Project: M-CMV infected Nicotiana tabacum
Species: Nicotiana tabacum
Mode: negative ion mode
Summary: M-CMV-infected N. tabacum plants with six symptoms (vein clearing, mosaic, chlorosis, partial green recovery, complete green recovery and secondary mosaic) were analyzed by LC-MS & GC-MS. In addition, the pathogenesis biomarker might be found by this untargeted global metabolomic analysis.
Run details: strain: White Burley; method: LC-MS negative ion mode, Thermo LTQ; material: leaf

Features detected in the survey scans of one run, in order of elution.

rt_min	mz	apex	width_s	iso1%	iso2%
4.84	575.3	3.3e3	2	-	-
4.84	342.9	1.4e3	5	-	-
4.84	791.6	9.5e2	2	-	-
4.85	383.4	1.7e3	2	-	-
4.85	724.4	1.5e3	3	-	-
4.85	498.8	1.3e3	2	-	-
4.85	658.6	9.8e2	6	-	-
4.85	671.5	9.6e2	5	-	-
4.85	688.5	9.4e2	8	-	-
4.85	296.6	8.4e2	6	-	-
4.85	559.4	7.5e2	9	-	-
4.85	540.4	7.4e2	5	-	-
4.85	371.2	1.5e3	4	-	-
4.86	146.0	4.9e3	122	-	-
4.86	381.1	2.6e3	2	-	-
4.86	645.5	2.4e3	2	44	-
4.86	499.5	2.2e3	3	-	-
4.86	681.2	1.7e3	5	38	-
4.86	708.5	1.1e3	4	-	-
4.86	666.7	7.9e2	10	-	-
4.86	478.4	7.1e2	11	-	-
4.87	251.0	3.5e3	3	-	-
4.87	418.7	1.1e3	20	-	-
4.87	357.5	1.0e3	2	-	-
4.87	348.8	1.0e3	4	-	-
4.87	314.6	9.3e2	9	-	-
4.87	341.3	8.9e2	12	-	-
4.87	861.2	8.6e2	3	-	-
4.87	473.2	7.9e2	4	-	-
4.87	300.3	7.1e2	3	-	-
4.88	521.4	6.0e3	3	29	-
4.88	362.6	8.2e2	7	-	-
4.88	930.0	8.0e2	3	-	-
4.88	402.7	7.6e2	3	-	-
4.89	505.4	6.5e3	2	25	-
4.89	588.9	2.6e3	1	-	-
4.89	619.5	2.6e3	2	45	-
4.89	489.3	2.1e3	4	-	-
4.89	413.2	1.6e3	3	-	-
4.89	611.1	1.2e3	4	-	-
4.89	352.4	1.1e3	13	-	-
4.89	543.4	8.7e2	9	-	-
4.89	694.3	8.5e2	7	-	-
4.89	805.5	8.3e2	6	-	-
4.89	491.2	9.1e2	3	-	-
4.89	590.4	7.8e2	6	-	-
4.89	544.5	7.5e2	10	-	-
4.90	425.1	3.5e3	3	24	22
4.90	376.3	1.1e3	3	-	-
4.90	355.2	1.1e3	3	-	-
4.90	334.2	1.0e3	2	-	-
4.91	325.3	3.9e3	2	-	-
4.91	699.1	1.8e3	3	59	-
4.91	364.9	1.6e3	4	-	-
4.91	499.2	1.2e3	8	-	-
4.91	453.4	1.1e3	3	-	-
4.91	356.0	1.0e3	3	-	-
4.91	330.5	9.0e2	3	-	-
4.91	298.4	8.3e2	3	-	-
4.92	381.2	4.4e3	2	-	-
4.92	697.1	3.9e3	2	44	-
4.92	265.3	2.9e3	2	-	-
4.92	379.9	2.9e3	2	-	-
4.92	382.1	2.3e3	2	36	-
4.92	645.4	2.0e3	4	-	-
4.92	607.3	1.7e3	2	61	-
4.92	396.9	1.7e3	11	-	-
4.92	370.9	1.4e3	15	-	-
4.92	350.4	1.1e3	5	-	-
4.92	791.3	1.0e3	5	-	-
4.93	440.7	1.8e3	8	-	-
4.93	522.2	1.4e3	4	-	-
4.93	501.4	1.4e3	3	-	-
4.93	665.5	1.3e3	16	-	-
4.93	516.8	1.1e3	6	-	-
4.93	609.4	9.3e2	11	-	-
4.93	557.4	8.3e2	5	-	-
4.93	626.6	8.1e2	10	-	-
4.93	462.5	7.2e2	4	-	-
4.93	689.4	1.8e3	6	40	-
4.93	760.5	1.7e3	2	-	-
4.93	502.6	9.3e2	3	-	-
4.94	307.3	4.7e3	2	-	-
4.94	801.3	4.5e3	2	53	-
4.94	321.2	1.9e3	3	-	-
4.94	627.5	1.9e3	3	-	-
4.94	393.0	1.6e3	4	-	-
4.94	357.2	1.5e3	7	-	-
4.94	435.4	1.4e3	5	-	-
4.94	687.6	1.3e3	7	-	-
4.94	813.7	1.2e3	12	-	-
4.94	551.0	1.2e3	6	-	-
4.94	504.5	1.1e3	23	-	-
4.94	520.2	1.0e3	5	-	-
4.94	648.6	8.1e2	24	-	-
4.94	712.6	7.0e2	10	-	-
4.95	887.4	3.2e3	3	-	-
4.95	111.1	1.9e3	5	-	-
4.95	358.4	1.1e3	3	-	-
4.95	625.5	1.1e3	4	-	-
4.95	853.8	9.1e2	3	-	-
4.95	670.5	7.4e2	13	-	-
4.95	778.0	7.3e2	4	-	-
4.95	885.4	7.0e2	3	-	-
4.96	263.2	5.5e3	2	-	-
4.96	715.2	3.2e3	3	60	24
4.96	835.5	1.1e3	4	-	-
4.96	344.5	1.0e3	10	-	-
4.96	623.4	8.9e2	8	-	-
4.96	601.7	8.4e2	6	-	-
4.96	369.2	8.0e2	11	-	-
4.96	749.5	7.4e2	3	-	-
4.97	503.4	2.3e3	7	-	-
4.97	397.3	2.0e3	3	-	-
4.97	238.3	1.5e3	10	-	-
4.97	649.5	1.3e3	9	-	-
4.97	705.5	1.0e3	12	-	-
4.97	531.6	9.2e2	3	-	-
4.97	542.8	8.0e2	4	-	-
4.97	431.3	7.2e2	5	-	-
4.97	467.3	7.1e2	12	-	-
4.97	870.4	5.5e3	2	-	-
4.97	250.7	4.2e3	27	-	-
4.97	507.5	3.1e3	2	-	-
4.97	519.1	2.7e3	5	-	-
4.97	268.3	1.1e3	8	-	-
4.97	643.3	9.1e2	12	-	-
4.97	727.6	8.0e2	8	-	-
4.97	581.5	7.8e2	10	-	-
4.97	780.4	7.6e2	7	-	-
4.97	839.2	7.4e2	11	-	-
4.98	769.7	1.1e3	5	-	-
4.98	568.4	9.6e2	13	-	-
4.98	563.6	7.6e2	3	-	-
4.98	744.9	7.1e2	4	-	-
4.98	741.4	7.0e2	5	-	-
4.99	236.3	1.3e3	10	-	-
4.99	296.3	9.8e2	7	-	-
4.99	509.5	9.1e2	14	-	-
4.99	418.2	7.9e2	7	-	-
5.00	307.3	3.3e3	3	-	-
5.00	595.5	2.1e3	2	-	-
5.00	212.2	1.2e3	11	-	-
5.00	379.0	1.2e3	3	-	-
5.00	767.5	1.1e3	4	-	-
5.00	849.3	1.1e3	3	-	-
5.00	886.4	8.8e2	5	-	-
5.00	949.7	7.9e2	4	-	-
5.00	500.5	7.8e2	3	-	-
5.00	901.8	7.8e2	5	-	-
5.00	653.7	7.4e2	3	-	-
5.00	655.5	7.4e2	4	-	-
5.00	376.5	7.0e2	2	-	-
5.00	264.5	3.1e3	10	-	-
5.00	613.4	2.1e3	2	39	-
5.00	160.2	1.9e3	17	-	-
5.00	322.4	1.2e3	3	-	-
5.00	465.4	1.2e3	9	-	-
5.00	236.0	1.1e3	4	-	-
5.00	617.6	1.0e3	4	-	-
5.00	252.1	9.1e2	28	-	-
5.00	830.6	7.9e2	4	-	-
5.00	641.4	7.3e2	13	-	-
5.00	819.1	7.2e2	5	-	-
5.01	188.2	6.1e3	3	-	-
5.01	323.3	4.1e3	2	-	-
5.01	321.2	2.3e3	2	-	-
5.01	508.5	1.6e3	4	-	-
5.01	807.5	9.8e2	11	-	-
5.02	144.2	3.1e3	26	-	-
5.02	664.5	1.2e3	7	-	-
5.02	650.6	8.8e2	12	-	-
5.02	567.2	8.3e2	8	-	-
5.02	756.6	7.7e2	7	-	-
5.02	582.5	7.7e2	6	-	-
5.02	412.3	7.4e2	6	-	-
5.02	685.2	7.1e2	4	-	-
5.03	665.1	1.5e3	2	56	-
5.03	527.4	1.5e3	5	-	-
5.03	350.6	1.4e3	4	-	-
5.03	503.6	1.2e3	5	-	-
5.03	952.3	8.8e2	5	-	-
5.03	547.4	8.0e2	9	-	-
5.04	381.1	5.1e3	3	-	-
5.04	483.3	2.7e3	7	49	-
5.04	445.4	2.1e3	3	-	-
5.04	379.4	1.5e3	3	-	-
5.04	278.6	1.2e3	3	-	-
5.04	553.5	1.1e3	3	-	-
5.04	386.6	1.0e3	6	-	-
5.04	462.6	8.4e2	9	-	-
5.04	707.4	5.5e3	2	41	20
5.04	221.1	5.4e3	2	-	-
5.04	386.0	5.2e3	1	39	-
5.04	315.3	5.2e3	2	-	-
5.04	239.1	3.7e3	2	-	-
5.04	427.3	3.0e3	2	-	-
5.04	235.2	2.6e3	2	-	-
5.04	380.6	2.6e3	3	-	-
5.04	583.5	1.9e3	5	-	-
5.04	491.4	1.4e3	2	-	-
5.04	440.5	1.3e3	9	-	-
5.04	461.3	1.3e3	4	-	-
5.04	432.3	1.1e3	2	-	-
5.04	665.6	1.1e3	3	-	-
5.04	722.9	1.1e3	3	-	-
5.04	803.4	9.4e2	5	-	-
5.04	526.5	8.4e2	3	-	-
5.04	454.6	8.4e2	5	-	-
5.05	474.9	4.7e3	2	-	-
5.05	697.1	4.4e3	2	-	-
5.05	251.0	4.1e3	10	-	-
5.05	254.4	2.2e3	5	-	-
5.05	421.1	1.6e3	3	-	-
5.05	272.6	1.4e3	6	-	-
5.05	603.4	1.2e3	4	58	-
5.05	795.5	1.1e3	4	-	-
5.05	286.6	8.8e2	4	-	-
5.06	305.3	3.0e3	2	35	-
5.06	413.2	2.2e3	4	-	-
5.06	629.4	2.0e3	5	47	-
5.06	651.5	2.0e3	7	-	-
5.06	628.6	1.2e3	3	-	-
5.06	392.3	1.0e3	4	-	-
5.06	695.7	1.0e3	3	-	-
5.06	546.3	8.8e2	8	-	-
5.06	711.5	8.4e2	16	-	-
5.06	573.3	7.5e2	4	-	-
5.06	829.3	7.0e2	3	-	-
5.07	523.3	6.2e3	2	34	-
5.07	377.2	2.4e3	3	-	-
5.07	663.4	1.6e3	5	-	-
5.07	606.4	7.9e2	7	-	-
5.07	362.4	7.3e2	8	-	-
5.08	280.3	3.5e3	2	-	-
5.08	247.1	2.6e3	3	-	-
5.08	403.1	1.2e3	11	-	-
5.08	425.2	8.1e2	4	-	-
5.08	854.5	7.7e2	16	-	-
5.08	690.4	7.3e2	6	-	-
5.08	809.5	7.2e2	4	-	-
5.08	810.6	7.0e2	3	-	-
5.09	409.2	3.2e3	2	-	-
5.09	567.1	2.1e3	2	-	-
5.09	436.9	1.5e3	2	-	-
5.09	566.2	1.4e3	2	-	-
5.09	627.6	1.2e3	4	-	-
5.09	804.3	9.2e2	6	-	-
5.09	639.3	7.1e2	9	-	-
5.09	437.4	6.5e3	2	32	-
5.09	448.3	4.3e3	1	-	-
5.09	593.2	3.7e3	3	-	-
5.09	869.6	1.4e3	3	-	-
5.09	374.3	1.0e3	8	-	-
5.09	340.3	9.6e2	7	-	-
5.09	372.2	9.2e2	7	-	-
5.09	434.5	9.0e2	5	-	-
5.09	549.3	7.9e2	5	-	-
5.10	501.3	6.0e3	4	-	-
5.10	697.0	5.2e3	2	44	-
5.10	257.2	3.0e3	3	24	25
5.10	449.4	2.6e3	2	31	-
5.10	433.4	1.6e3	3	-	-
5.10	481.3	1.6e3	6	-	-
5.10	808.5	1.3e3	3	-	-
5.10	904.1	1.3e3	4	-	-
5.10	86.1	1.1e3	11	-	-
5.10	543.4	7.9e2	9	-	-
5.10	790.7	7.1e2	6	-	-
5.11	335.4	4.3e3	3	-	-
5.11	545.4	4.3e3	2	39	-
5.11	791.5	3.7e3	4	54	-
5.11	396.4	2.1e3	3	-	-
5.11	475.4	1.2e3	10	-	-
5.11	695.4	1.0e3	4	-	-
5.11	816.6	1.0e3	11	-	-
5.11	796.3	8.9e2	4	-	-
5.11	274.3	8.7e2	7	-	-
5.11	471.3	8.4e2	12	-	-
5.11	910.5	8.0e2	3	-	-
5.12	321.3	5.1e3	2	-	-
5.12	645.6	4.3e3	2	-	-
5.12	349.2	1.4e3	4	-	-
5.12	632.9	1.4e3	2	-	-
5.12	355.1	1.4e3	6	-	-
5.12	757.4	1.2e3	3	-	-
5.12	717.5	8.2e2	9	-	-
5.12	864.1	7.3e2	6	-	-
5.12	859.5	5.1e3	2	-	-
5.12	428.7	4.6e3	2	-	-
5.12	819.7	3.4e3	6	-	-
5.12	502.4	2.0e3	3	-	-
5.12	499.3	1.2e3	10	-	-
5.12	807.8	1.2e3	4	-	-
5.12	712.7	8.9e2	5	-	-
5.12	683.3	7.4e2	7	-	-
5.13	322.3	3.2e3	2	-	-
5.13	212.2	1.1e3	8	-	-
5.13	230.1	9.7e2	16	-	-
5.13	304.5	9.0e2	12	-	-
5.13	442.8	8.7e2	3	-	-
5.13	605.2	8.1e2	5	-	-
5.13	176.2	8.0e2	9	-	-
5.13	589.5	7.7e2	9	-	-
5.14	316.4	2.1e3	4	-	-
5.14	251.3	2.0e3	2	-	-
5.14	863.0	1.7e3	2	-	-
5.14	488.7	8.6e2	3	-	-
5.14	909.4	8.2e2	4	-	-
5.14	531.4	7.9e2	5	-	-
5.14	585.4	7.6e2	5	-	-
5.14	262.5	7.1e2	5	-	-
5.15	619.0	6.1e3	1	27	-
5.15	288.3	4.2e3	1	30	-
5.15	206.2	3.1e3	2	-	-
5.15	524.8	2.8e3	1	-	-
5.15	338.5	2.6e3	3	-	-
5.15	621.1	2.5e3	3	53	-
5.15	625.5	1.1e3	4	-	-
5.15	713.4	7.5e2	8	-	-
5.16	579.2	2.7e3	3	-	-
5.16	290.4	2.0e3	3	-	-
5.16	369.3	1.2e3	3	-	-
5.16	932.3	7.6e2	5	-	-
5.16	627.5	2.5e3	4	-	-
5.16	443.3	2.3e3	2	-	-
5.16	342.3	1.9e3	4	-	-
5.16	312.3	1.5e3	8	-	-
5.16	904.7	9.5e2	11	-	-
5.16	259.3	8.2e2	4	-	-
5.17	249.2	5.0e3	2	-	-
5.17	250.2	1.6e3	2	-	-
5.17	413.4	1.1e3	4	-	-
5.17	843.4	1.0e3	4	-	-
5.17	665.3	1.0e3	10	-	-
5.17	435.4	8.1e2	11	-	-
5.17	432.4	7.9e2	6	-	-
5.18	365.0	4.2e3	7	-	-
5.18	111.1	2.2e3	9	-	-
5.18	357.2	1.4e3	4	-	-
5.18	952.0	1.1e3	13	-	-
5.18	233.2	9.8e2	6	-	-
5.18	630.8	8.9e2	5	-	-
5.18	498.5	8.8e2	5	-	-
5.18	388.5	8.7e2	5	-	-
5.19	613.3	3.8e3	2	43	25
5.19	689.3	1.9e3	2	62	-
5.19	832.4	1.8e3	10	-	-
5.19	773.5	1.8e3	4	54	-
5.19	894.3	1.4e3	8	57	-
5.19	903.8	1.4e3	10	-	-
5.19	807.4	1.1e3	2	-	-
5.19	378.3	1.0e3	7	-	-
5.19	673.5	9.9e2	6	-	-
5.19	344.4	9.5e2	7	-	-
5.19	485.5	9.5e2	6	-	-
5.19	582.5	8.0e2	4	-	-
5.19	672.7	7.9e2	3	-	-
5.19	971.0	7.6e2	4	-	-
5.20	363.3	1.7e3	2	-	-
5.20	676.7	1.4e3	2	-	-
5.20	379.2	1.2e3	5	-	-
5.20	508.7	1.0e3	6	-	-
5.20	943.2	1.0e3	4	-	-
5.20	328.7	8.9e2	4	-	-
5.20	875.3	7.5e2	3	-	-
5.20	921.5	4.0e3	2	-	-
5.20	356.8	3.1e3	27	-	-
5.20	653.6	1.5e3	3	-	-
5.20	712.8	1.3e3	4	-	-
5.20	487.4	1.1e3	6	-	-
5.20	856.9	1.1e3	2	-	-
5.20	565.0	1.0e3	2	-	-
5.20	480.6	9.9e2	10	-	-
5.20	491.4	9.2e2	4	-	-
5.20	441.3	9.1e2	7	-	-
5.20	583.3	7.5e2	7	-	-
5.20	666.4	7.3e2	4	-	-
5.21	455.3	6.4e3	2	-	-
5.21	395.4	5.7e3	2	36	-
5.21	254.6	5.6e3	10	-	-
5.21	632.7	4.9e3	3	-	-
5.21	474.8	3.2e3	3	-	-
5.21	351.3	2.8e3	4	-	-
5.21	727.5	2.5e3	2	-	-
5.21	489.2	2.5e3	4	-	-
5.21	411.7	2.2e3	3	-	-
5.21	443.3	2.1e3	2	-	-
5.21	473.4	1.6e3	3	-	-
5.21	744.7	1.5e3	3	-	-
5.21	770.8	1.4e3	3	-	-
5.21	431.3	1.4e3	12	-	-
5.21	527.4	1.4e3	5	-	-
5.21	442.5	1.2e3	3	-	-
5.21	454.4	1.2e3	5	-	-
5.21	928.5	1.2e3	4	-	-
5.21	868.2	1.1e3	3	-	-
5.21	376.3	1.0e3	9	-	-
5.21	110.1	8.0e2	4	-	-
5.22	648.9	5.5e3	3	-	-
